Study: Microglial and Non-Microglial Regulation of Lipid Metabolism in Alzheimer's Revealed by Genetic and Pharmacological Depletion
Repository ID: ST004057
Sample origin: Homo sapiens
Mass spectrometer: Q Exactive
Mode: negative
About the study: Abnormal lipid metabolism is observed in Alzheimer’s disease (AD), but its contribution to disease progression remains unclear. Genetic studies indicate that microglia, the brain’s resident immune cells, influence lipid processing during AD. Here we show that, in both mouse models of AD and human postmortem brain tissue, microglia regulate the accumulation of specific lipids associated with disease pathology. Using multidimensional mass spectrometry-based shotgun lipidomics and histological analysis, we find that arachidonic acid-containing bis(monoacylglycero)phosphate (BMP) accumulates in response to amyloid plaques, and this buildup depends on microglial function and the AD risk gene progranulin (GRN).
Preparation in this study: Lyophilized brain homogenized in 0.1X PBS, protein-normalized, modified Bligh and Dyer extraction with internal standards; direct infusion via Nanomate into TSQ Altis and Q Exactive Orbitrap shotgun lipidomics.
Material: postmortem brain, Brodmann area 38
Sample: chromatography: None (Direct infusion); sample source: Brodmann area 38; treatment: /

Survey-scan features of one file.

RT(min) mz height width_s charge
2.44 748.476 5.6e5 7 -
2.44 678.458 1.6e5 7 -
2.44 759.973 1.3e5 7 -
2.52 699.974 1.7e5 14 -
2.55 748.478 6.4e5 9 -
2.56 604.358 2.4e5 20 -
2.56 659.941 1.9e5 10 -
2.56 678.459 1.8e5 6 -
2.56 775.525 1.5e5 6 -
2.57 921.644 1.4e5 4 -
2.63 602.504 5.5e5 6 1
2.63 734.464 2.9e5 13 -
2.63 841.570 2.3e5 7 -
2.63 886.600 2.0e5 17 -
2.63 774.522 1.9e5 19 -
2.63 728.506 1.9e5 7 -
2.63 891.635 1.8e5 7 -
2.64 736.479 1.4e6 22 -
2.64 738.997 9.2e5 23 2
2.64 711.471 5.4e5 10 -
2.64 605.366 4.7e5 13 -
2.64 713.989 4.4e5 5 2
2.64 699.471 2.3e5 4 1
2.64 821.527 2.2e5 10 -
2.64 973.775 2.0e5 8 1
2.64 620.915 1.9e5 6 -
2.64 822.522 1.9e5 8 1
2.64 912.560 1.7e5 6 -
2.64 916.844 1.5e5 4 -
2.64 709.958 1.4e5 4 -
2.64 826.545 1.4e5 8 -
2.64 914.631 1.3e5 6 -
2.65 724.479 1.5e6 23 2
2.65 888.615 1.2e6 22 1
2.65 906.626 6.2e5 9 1
2.65 761.509 5.9e5 13 1
2.65 776.552 2.9e5 8 -
2.65 581.366 2.4e5 9 2
2.65 607.381 2.4e5 14 2
2.65 752.004 2.3e5 22 2
2.65 758.491 2.1e5 5 1
2.65 682.584 2.0e5 13 1
2.65 678.398 1.9e5 17 -
2.65 745.495 1.8e5 3 -
2.65 835.483 1.6e5 21 -
2.65 567.530 1.6e5 6 -
2.65 801.540 1.6e5 5 -
2.65 826.509 1.5e5 5 -
2.65 872.529 1.5e5 4 -
2.65 803.556 1.5e5 4 -
2.65 559.467 1.5e5 4 1
2.65 765.561 1.4e5 8 -
2.65 880.506 1.4e5 7 -
2.65 843.586 1.3e5 3 -
2.66 749.487 1.1e6 27 2
2.66 620.413 7.9e5 9 -
2.66 748.478 7.6e5 9 -
2.66 601.510 6.9e5 13 -
2.66 575.439 4.9e5 21 1
2.66 594.374 4.7e5 10 -
2.66 834.555 3.8e5 6 1
2.66 834.576 3.8e5 9 -
2.66 586.492 3.7e5 8 -
2.66 595.382 3.5e5 6 -
2.66 592.358 3.4e5 23 2
2.66 892.610 3.1e5 6 1
2.66 798.530 3.0e5 10 -
2.66 629.541 2.8e5 4 -
2.66 920.642 2.7e5 8 -
2.66 918.626 2.6e5 7 1
2.66 837.575 2.6e5 10 -
2.66 600.489 2.5e5 14 -
2.66 604.860 2.3e5 3 -
2.66 795.511 2.3e5 4 1
2.66 572.476 2.2e5 4 1
2.66 917.650 2.1e5 4 -
2.66 564.274 2.0e5 6 -
2.66 698.464 1.9e5 8 2
2.66 785.509 1.6e5 12 -
2.66 563.518 1.5e5 4 -
2.66 614.752 1.5e5 23 2
2.66 878.596 1.3e5 6 1
2.67 709.456 1.4e5 5 -
2.70 886.600 1.5e5 4 1
2.70 772.479 1.4e5 8 -
2.71 764.517 3.6e5 3 -
2.71 792.539 3.6e5 3 -
2.71 753.989 3.1e5 2 2
2.71 777.557 2.4e5 3 -
2.71 743.535 1.5e5 3 -
2.71 745.551 1.4e5 5 -
2.74 748.477 3.8e5 2 -
2.76 753.488 3.8e5 6 -
2.80 802.532 2.2e5 4 -
2.81 889.619 6.8e5 14 -
2.81 747.973 6.3e5 9 2
2.81 602.504 5.7e5 21 -
2.81 907.630 3.9e5 4 -
2.81 760.981 3.3e5 4 -
2.81 771.511 2.4e5 4 -
2.81 917.650 2.1e5 15 -
2.81 834.488 2.1e5 5 -
2.81 855.494 2.0e5 8 -
2.81 842.584 1.7e5 5 -
2.81 904.646 1.7e5 3 -
2.81 722.508 1.6e5 7 -
2.81 727.541 1.4e5 22 -
2.81 765.561 1.3e5 6 -
2.82 769.527 1.4e5 6 -
2.83 776.552 3.7e5 5 -
2.84 562.515 3.0e5 21 -
2.84 572.476 2.2e5 6 1
2.84 740.506 1.8e5 7 -
2.84 678.459 1.6e5 16 -
2.84 886.600 1.6e5 16 -
2.85 576.948 1.7e5 9 -
2.85 889.553 1.6e5 6 -
2.87 748.478 7.6e5 10 -
2.87 780.522 2.1e5 4 -
2.88 760.480 3.4e5 8 -
2.88 607.467 1.5e5 10 -
2.91 753.989 2.0e5 4 -
2.92 834.480 2.2e5 4 -
2.93 776.551 2.2e5 4 -
2.95 595.883 2.2e5 3 -
2.99 726.537 3.0e5 21 -
3.02 768.524 2.4e5 12 -
3.02 816.526 1.6e5 6 -
3.04 810.556 1.4e5 22 -
3.04 842.925 1.4e5 12 -
3.04 762.500 5.5e5 6 -
3.04 753.487 2.8e5 2 2
3.04 797.543 1.6e5 7 -
3.05 886.600 1.3e5 5 -
3.06 750.493 9.9e5 7 -
3.06 834.576 4.0e5 6 -
3.06 834.480 2.3e5 4 -
3.06 565.515 2.1e5 15 -
3.06 659.941 1.9e5 13 -
3.06 607.883 1.6e5 14 -
3.06 725.931 1.5e5 11 -
3.06 995.550 1.3e5 7 -
3.07 752.004 2.5e5 10 -
3.07 587.498 2.1e5 6 -
3.07 567.530 1.5e5 15 -
3.07 885.496 1.4e5 15 -
3.08 740.506 2.2e5 12 2
3.11 753.989 3.2e5 2 -
3.15 748.478 6.3e5 9 -
3.15 890.630 2.5e5 6 -
3.15 841.561 2.0e5 6 -
3.15 762.996 1.8e5 6 1
3.15 714.996 1.5e5 12 -
3.15 886.598 1.4e5 6 -
3.16 595.381 3.3e5 8 -
3.16 878.489 1.7e5 13 -
3.16 774.522 1.7e5 16 -
3.16 559.467 1.6e5 8 -
3.16 618.875 1.5e5 7 -
3.17 778.568 7.0e5 9 -
3.17 794.563 6.0e5 6 -
3.17 776.552 3.5e5 8 1
3.17 754.492 2.2e5 5 -
3.17 730.496 1.8e5 3 1
3.17 768.539 1.6e5 3 -
3.17 764.517 3.3e5 6 -
3.17 866.512 1.6e5 5 -
3.17 885.587 1.3e5 13 -
3.18 678.459 1.7e5 7 -
3.19 761.989 3.9e5 6 -
3.19 850.516 2.6e5 6 -
3.19 591.350 1.3e5 23 -
3.24 973.775 2.0e5 3 -
3.24 841.570 1.8e5 3 -
3.26 748.494 1.5e5 6 -
3.26 810.559 1.4e5 4 1
3.29 834.555 3.1e5 40 -
3.29 699.471 1.9e5 12 -
3.29 795.529 1.4e5 7 -
3.31 722.446 1.6e5 14 -
3.31 618.875 1.6e5 6 -
3.32 592.860 2.3e5 5 -
3.32 587.498 2.3e5 20 -
3.33 780.523 1.8e5 6 -
3.35 678.459 1.4e5 4 -
3.37 834.488 1.4e5 7 -
3.39 678.457 1.4e5 4 -
3.41 607.883 1.4e5 6 -
3.42 604.358 2.2e5 4 -
3.42 816.526 1.5e5 12 -
3.45 762.500 5.1e5 5 -
3.45 933.645 1.7e5 12 -
3.46 774.522 1.8e5 14 -
3.51 841.562 1.6e5 9 -
3.52 749.473 1.4e5 5 -
3.52 790.530 4.9e6 3 1
3.52 686.470 4.5e6 3 1
3.52 766.532 2.9e6 3 1
3.52 774.537 2.9e6 3 1
3.52 750.537 2.3e6 2 1
3.52 778.568 1.3e6 3 1
3.52 794.563 1.1e6 3 1
3.52 762.500 1.0e6 2 1
3.52 746.506 7.3e5 3 -
3.52 748.518 6.9e5 4 1
3.52 764.517 6.5e5 2 -
3.52 753.488 5.5e5 3 2
3.52 772.521 5.3e5 2 -
3.52 742.532 4.7e5 3 -
3.52 726.537 4.2e5 2 1
3.52 716.517 4.0e5 2 -
3.52 834.555 3.6e5 12 1
3.52 675.442 3.5e5 3 2
3.52 744.548 3.4e5 4 -
3.52 730.496 2.9e5 3 -
3.52 722.507 2.9e5 3 1
3.52 700.522 2.8e5 4 -
3.52 752.553 2.0e5 3 -
3.52 810.557 2.0e5 12 1
3.52 835.558 2.0e5 30 -
3.52 797.544 1.9e5 4 -
3.52 728.554 1.9e5 4 1
3.53 603.507 2.4e5 6 -
3.53 618.373 2.2e5 5 -
3.53 886.599 1.9e5 5 -
3.54 701.486 1.4e5 3 -
3.58 779.572 5.1e5 2 -
3.58 615.253 1.3e5 13 -
3.61 792.540 4.5e5 4 -
3.61 753.488 4.4e5 3 2
3.61 797.044 2.6e5 3 -
3.61 745.552 1.4e5 5 -
3.64 780.523 1.8e5 5 -
3.64 886.600 1.3e5 6 -
3.64 835.483 1.3e5 10 -
3.65 582.374 1.4e5 12 -
3.66 620.915 1.8e5 17 -
3.68 886.599 1.4e5 5 -
3.69 626.945 1.5e5 20 -
3.71 749.473 2.2e5 10 -
3.72 746.481 1.5e5 15 -
3.72 678.459 1.4e5 14 -
3.73 807.494 2.4e5 12 -
3.73 709.937 2.1e5 14 -
3.73 625.938 1.9e5 3 -
3.73 675.935 1.9e5 13 -
3.73 974.823 1.8e5 3 -
3.73 834.488 1.7e5 4 -
3.73 919.630 1.5e5 6 -
3.74 775.928 2.4e5 9 2
3.74 595.883 2.1e5 4 -
3.74 821.527 2.0e5 15 -
3.74 875.921 1.7e5 10 -
3.74 908.917 1.7e5 5 -
3.74 550.515 1.5e5 8 -
3.75 834.576 4.2e5 14 -
3.75 776.552 2.7e5 13 -
3.75 855.494 1.6e5 12 -
3.75 886.600 1.4e5 8 1
3.75 858.920 1.3e5 17 -
3.76 912.561 1.7e5 6 -
3.77 780.523 1.6e5 6 -
3.78 714.492 2.3e5 4 1
3.81 753.488 3.7e5 2 -
3.81 797.545 2.0e5 2 -
3.85 768.539 1.6e5 4 -
3.86 776.553 3.7e5 4 -
3.86 753.487 3.3e5 3 2
3.86 810.556 1.9e5 5 -
3.87 675.442 1.7e5 5 2
3.91 834.555 2.8e5 8 -
3.91 762.996 2.0e5 3 1
3.91 774.522 1.7e5 4 -
3.91 886.599 1.6e5 5 -
3.95 835.483 1.4e5 5 -
3.97 753.487 3.0e5 2 2
3.97 797.044 2.3e5 2 -
3.97 675.442 1.7e5 4 -
3.97 730.496 1.6e5 3 -
3.97 728.554 1.4e5 10 -
